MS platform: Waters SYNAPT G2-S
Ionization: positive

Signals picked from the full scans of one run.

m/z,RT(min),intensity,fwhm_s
291.137,10.95,6.3e2,4
507.231,10.95,4.7e2,12
167.064,10.99,6.0e2,6
186.180,11.00,2.1e3,6
105.026,11.00,8.6e2,7
118.058,11.00,6.5e2,9
395.210,11.00,5.0e2,14
337.106,11.02,3.2e4,5
149.053,11.02,5.5e3,5
353.080,11.02,3.4e3,9
451.179,11.02,1.8e3,5
435.204,11.02,1.8e3,8
357.279,11.02,5.2e2,4
341.196,11.02,4.7e2,14
357.241,11.05,1.1e3,7
253.138,11.05,8.8e2,6
581.275,11.05,4.9e2,5
597.247,11.07,6.6e2,7
307.187,11.07,5.8e2,11
244.223,11.08,6.1e2,4
283.187,11.11,8.9e2,11
239.087,11.11,8.2e2,9
839.319,11.15,9.1e3,8
823.345,11.15,7.0e3,7
818.389,11.15,2.7e3,7
223.108,11.15,5.4e2,7
354.286,11.20,1.0e3,8
359.241,11.20,7.7e2,6
155.123,11.20,5.6e2,11
434.888,11.23,9.6e2,4
332.332,11.25,5.4e3,6
322.180,11.25,8.0e2,9
283.262,11.25,7.9e2,10
402.362,11.27,7.2e3,5
249.180,11.30,1.0e3,11
227.197,11.30,5.7e2,15
251.160,11.32,9.2e2,4
250.175,11.32,4.7e2,12
273.107,11.33,3.7e3,5
149.017,11.33,1.7e3,5
121.021,11.35,4.8e2,4
284.329,11.36,2.7e3,5
241.174,11.36,1.0e3,5
400.346,11.36,5.8e2,6
436.351,11.36,5.8e2,5
372.349,11.38,2.3e3,4
283.262,11.38,9.3e2,5
200.196,11.44,2.6e3,5
271.079,11.44,5.1e2,4
326.378,11.45,5.8e3,5
299.218,11.45,9.6e2,4
255.190,11.45,7.7e2,5
199.163,11.45,4.3e2,5
371.188,11.47,6.8e2,4
327.078,11.49,1.6e4,5
349.060,11.49,2.0e3,4
416.378,11.53,6.5e2,5
293.207,11.53,5.4e2,8
307.093,11.55,1.7e3,4
357.172,11.55,1.3e3,33
163.069,11.55,7.7e2,4
413.140,11.55,7.3e2,16
309.182,11.55,4.5e2,7
124.957,11.56,6.9e2,11
322.180,11.56,6.4e2,7
241.880,11.56,5.2e2,25
175.009,11.56,5.0e2,3
312.326,11.56,4.8e2,11
275.108,11.57,1.1e3,4
437.319,11.59,1.7e3,4
296.294,11.59,1.5e3,4
399.361,11.59,6.8e2,4
421.342,11.59,5.4e2,7
285.093,11.63,9.0e2,14
284.293,11.63,5.2e2,20
98.977,11.64,4.0e3,6
289.152,11.64,3.8e3,5
267.170,11.64,2.1e3,3
211.104,11.64,2.1e3,7
155.040,11.64,1.6e3,5
453.792,11.64,7.8e2,5
141.952,11.64,6.7e2,13
237.181,11.64,5.1e2,12
235.165,11.68,6.8e3,7
161.090,11.68,5.4e3,5
133.057,11.68,1.4e3,7
366.141,11.68,1.4e3,7
287.196,11.68,6.0e2,8
269.207,11.68,5.5e2,5
173.073,11.68,5.1e2,7
179.101,11.68,4.3e2,12
249.181,11.72,3.0e3,6
176.113,11.72,8.3e2,6
177.121,11.72,7.1e2,6
118.070,11.72,6.1e2,6
339.160,11.72,4.7e2,21
275.108,11.75,2.3e3,6
209.150,11.75,1.2e3,7
565.366,11.75,1.1e3,7
241.212,11.75,1.0e3,14
